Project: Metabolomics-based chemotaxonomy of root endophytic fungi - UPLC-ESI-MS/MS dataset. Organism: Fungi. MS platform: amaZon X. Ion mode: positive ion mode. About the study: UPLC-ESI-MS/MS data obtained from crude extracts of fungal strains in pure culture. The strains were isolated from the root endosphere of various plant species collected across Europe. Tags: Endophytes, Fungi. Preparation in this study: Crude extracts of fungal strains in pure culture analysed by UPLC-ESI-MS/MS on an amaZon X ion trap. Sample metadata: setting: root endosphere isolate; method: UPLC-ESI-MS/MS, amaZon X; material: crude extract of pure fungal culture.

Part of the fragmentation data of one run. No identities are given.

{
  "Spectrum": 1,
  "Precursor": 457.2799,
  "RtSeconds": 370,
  "mz": [439.098,436.977,420.053,420.926,314.942,317.068,407.229,341.080,419.085,421.094,321.042,353.150,440.164,345.052],
  "h": [100.0,30.0,16.2,14.1,12.5,12.4,12.3,12.3,12.1,10.6,10.1,9.9,9.2,9.1]
}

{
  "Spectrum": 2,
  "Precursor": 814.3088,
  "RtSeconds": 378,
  "mz": [794.263,795.071,797.084,796.084,516.108,776.052,612.109,769.142,469.046,797.330,560.966,676.086,612.979,731.003],
  "h": [100.0,91.8,55.5,50.0,41.0,33.3,31.5,30.7,29.2,29.1,29.0,28.6,24.9,24.3]
}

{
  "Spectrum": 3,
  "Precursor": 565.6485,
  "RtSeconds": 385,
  "mz": [547.259,535.235,381.007,548.088,544.984,549.241,516.955,545.975,517.934,278.985,536.234,382.008,392.804,383.009],
  "h": [100.0,45.4,44.6,36.6,36.0,32.7,22.3,22.0,17.1,13.5,10.8,9.6,9.0,7.8]
}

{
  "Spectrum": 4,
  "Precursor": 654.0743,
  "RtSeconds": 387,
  "mz": [635.077,637.124,636.054,634.208,330.897,433.311,516.998,618.002,620.179,619.239,460.116,579.175,447.053,418.960],
  "h": [100.0,62.0,48.3,33.1,29.4,28.2,27.3,26.6,26.6,25.6,25.1,24.2,21.8,21.3]
}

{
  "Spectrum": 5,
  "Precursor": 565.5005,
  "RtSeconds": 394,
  "mz": [547.206,381.046,544.997,382.069,549.332,538.896,526.882,548.185,545.225,547.952,548.981,342.860,545.875,518.046],
  "h": [100.0,95.4,35.4,16.5,15.8,14.7,14.2,13.7,12.7,11.2,11.1,9.6,9.6,9.3]
}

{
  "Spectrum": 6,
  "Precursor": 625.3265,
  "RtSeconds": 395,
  "mz": [604.968,607.089,605.874,366.913,499.091,487.942,543.049,543.523,608.028,350.853,605.156,585.160,496.089,414.928],
  "h": [100.0,97.7,56.5,47.9,47.8,44.5,43.0,41.7,41.6,38.2,37.9,36.1,31.3,30.5]
}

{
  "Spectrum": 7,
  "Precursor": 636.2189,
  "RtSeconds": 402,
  "mz": [618.196,472.048,490.040,473.021,619.257,444.037,600.164,619.060,454.062,616.061,327.887,617.019,602.018,490.960],
  "h": [100.0,85.4,54.3,21.3,20.8,20.0,18.3,15.5,13.6,13.1,11.6,11.2,7.9,7.9]
}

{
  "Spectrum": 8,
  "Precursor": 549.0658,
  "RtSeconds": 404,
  "mz": [531.208,519.233,529.263,517.207,528.923,529.934,365.004,296.909,511.157,476.230,493.072,381.129,363.165,449.094],
  "h": [100.0,32.4,30.0,23.6,21.8,20.6,20.5,19.1,17.7,16.6,16.5,16.1,14.6,14.2]
}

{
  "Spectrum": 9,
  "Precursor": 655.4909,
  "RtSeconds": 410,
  "mz": [596.192,637.192,597.167,595.205,638.207,582.162,523.145,583.178,537.102,524.176,577.169,598.160,565.212,619.169],
  "h": [100.0,37.2,33.9,18.4,16.5,13.2,12.3,9.4,6.8,5.1,5.0,4.7,4.6,3.3]
}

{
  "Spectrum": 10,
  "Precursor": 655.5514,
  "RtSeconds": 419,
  "mz": [596.182,637.173,638.225,597.080,595.162,582.119,577.079,634.991,621.206,598.120,635.270,636.067,593.063,617.007],
  "h": [100.0,69.0,44.8,40.4,24.0,22.7,21.1,20.4,18.3,14.6,14.6,14.3,13.6,11.9]
}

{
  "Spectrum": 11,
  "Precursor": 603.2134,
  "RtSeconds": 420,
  "mz": [328.894,584.949,288.875,314.842,584.208,570.906,327.857,582.942,585.960,528.771,290.882,500.786,509.131,552.842],
  "h": [100.0,89.0,82.9,72.4,42.7,32.2,29.3,25.9,22.7,22.3,20.4,18.6,16.7,15.9]
}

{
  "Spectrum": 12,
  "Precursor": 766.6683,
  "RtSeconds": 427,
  "mz": [458.047,459.044,329.932,456.091,440.026,457.163],
  "h": [100.0,52.9,12.9,11.6,9.0,6.8]
}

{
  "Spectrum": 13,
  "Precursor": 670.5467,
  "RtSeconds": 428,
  "mz": [652.111,653.063,599.057,584.018,596.030,656.074,597.008,634.091,583.058,654.088,550.984,567.010,611.120,566.014],
  "h": [100.0,47.6,29.8,25.5,22.1,21.2,20.8,16.1,16.0,15.1,14.4,13.9,12.5,11.7]
}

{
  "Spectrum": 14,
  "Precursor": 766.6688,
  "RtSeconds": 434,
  "mz": [458.033,459.072,747.044,749.032,746.099,730.126,748.160,707.814,455.998,456.838,439.912,731.028,705.309,732.021],
  "h": [100.0,62.1,27.4,26.2,24.4,14.6,13.5,13.0,11.8,11.7,11.1,10.9,10.8,10.7]
}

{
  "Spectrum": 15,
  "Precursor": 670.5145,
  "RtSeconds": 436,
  "mz": [652.099,653.080,650.089,596.075,651.121,639.172,584.016,623.917,339.880,597.048,611.054,604.072,634.075,593.101],
  "h": [100.0,36.0,33.3,31.2,28.5,22.9,20.5,17.2,16.4,15.8,15.1,13.8,13.5,13.4]
}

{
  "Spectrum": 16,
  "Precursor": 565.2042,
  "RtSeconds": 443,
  "mz": [547.191,544.978,548.189,546.013,481.133,545.218,546.243,281.891,481.934,391.044,563.205,436.957,463.124,473.985],
  "h": [100.0,33.1,27.6,27.4,23.5,22.8,20.2,16.3,15.8,15.2,13.8,13.4,13.1,11.6]
}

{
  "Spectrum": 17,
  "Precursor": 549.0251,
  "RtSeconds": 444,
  "mz": [529.245,530.195,363.014,530.992,531.207,517.222,419.019,497.187,511.199,384.998,547.052,485.099,532.028,507.873],
  "h": [100.0,44.7,41.5,38.7,23.1,14.0,9.4,9.3,9.2,9.0,8.9,8.6,8.4,8.0]
}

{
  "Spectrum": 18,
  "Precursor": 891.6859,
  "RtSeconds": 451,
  "mz": [473.070,472.065,474.075,343.956,437.020,419.019,471.102],
  "h": [100.0,64.6,10.0,7.6,5.3,3.5,3.3]
}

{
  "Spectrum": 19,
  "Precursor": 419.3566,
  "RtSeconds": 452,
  "mz": [365.141,383.135,347.167,366.102,384.103,348.169,401.099,329.157],
  "h": [100.0,90.0,47.7,22.4,19.1,14.0,7.1,4.5]
}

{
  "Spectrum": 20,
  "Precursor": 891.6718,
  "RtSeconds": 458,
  "mz": [473.095,472.083,474.055,475.109,471.120,343.958,873.040,871.079,476.034,455.043,477.115,874.059,470.083,437.041],
  "h": [100.0,82.6,18.5,14.2,10.6,9.8,8.3,5.3,4.2,4.2,4.2,3.4,3.3,3.3]
}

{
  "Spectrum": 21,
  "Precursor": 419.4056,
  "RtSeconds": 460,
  "mz": [383.123,365.176,347.102,366.138,384.108,348.140,401.139,329.120,402.042],
  "h": [100.0,89.2,43.1,26.9,15.4,14.2,13.6,4.8,4.3]
}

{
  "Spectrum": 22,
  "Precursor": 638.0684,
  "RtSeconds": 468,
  "mz": [379.042,375.020,619.158,608.199,509.116,620.072,609.281,257.929,618.122,510.226,247.986,393.055,410.017,259.984],
  "h": [100.0,98.1,89.5,66.5,54.1,47.1,40.9,37.1,32.3,29.8,25.7,18.7,17.2,17.0]
}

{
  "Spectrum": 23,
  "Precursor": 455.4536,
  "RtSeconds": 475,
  "mz": [437.045,275.084,419.075,435.072,436.004,399.491,393.217,355.065,406.975,281.162,376.959,408.991,294.930,235.049],
  "h": [100.0,81.7,66.3,66.0,59.9,57.7,48.7,46.5,46.4,43.5,43.3,40.7,37.6,36.7]
}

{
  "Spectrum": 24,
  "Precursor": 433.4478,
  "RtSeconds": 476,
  "mz": [379.145,397.163,361.151,380.132,398.119,362.179,415.114,397.704,343.109,235.063],
  "h": [100.0,91.2,50.2,38.8,15.1,14.9,8.8,7.7,4.6,3.5]
}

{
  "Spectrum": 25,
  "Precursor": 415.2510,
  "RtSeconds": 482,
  "mz": [119.030,294.930,397.049,133.023,276.918,120.056,278.941,295.917,246.896,258.811,397.922,151.023,379.105,126.998],
  "h": [100.0,21.0,17.5,16.5,10.9,9.1,6.4,4.3,4.1,3.8,3.7,3.3,3.2,3.0]
}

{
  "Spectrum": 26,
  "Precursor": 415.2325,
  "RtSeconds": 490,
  "mz": [119.046,394.986,397.140,294.953,133.005,395.875,376.947,276.992,379.059,246.885,398.093,358.938,126.989,258.837],
  "h": [100.0,80.7,42.8,23.9,20.7,20.1,10.8,9.7,8.6,8.1,6.8,6.5,6.3,5.5]
}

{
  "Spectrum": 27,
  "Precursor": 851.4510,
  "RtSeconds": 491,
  "mz": [436.986,434.992,437.963,436.024,439.001],
  "h": [100.0,13.5,13.4,7.2,3.8]
}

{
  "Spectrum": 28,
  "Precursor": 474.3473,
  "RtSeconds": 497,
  "mz": [455.994,327.908,456.990,414.006,398.030,251.948,295.961,325.969,351.926,245.925,361.947,328.916,365.978,424.976],
  "h": [100.0,68.8,24.5,16.2,15.7,12.2,11.9,11.7,9.7,9.6,9.5,8.3,8.0,6.8]
}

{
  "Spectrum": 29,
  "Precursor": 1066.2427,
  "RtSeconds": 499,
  "mz": [1047.565,1029.580,1048.508,1011.603,1030.568,1047.970,1012.566,1045.666,993.554,1046.610],
  "h": [100.0,42.3,32.1,16.2,11.6,7.8,6.1,5.7,5.3,3.3]
}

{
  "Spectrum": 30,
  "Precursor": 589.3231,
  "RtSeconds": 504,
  "mz": [314.889,556.934,328.909,538.899,274.911,497.883,514.889,570.952,315.885,539.908,528.928,496.925,510.914,557.874],
  "h": [100.0,33.7,30.4,29.8,21.0,19.5,14.9,14.4,14.0,12.1,7.4,7.0,6.8,6.4]
}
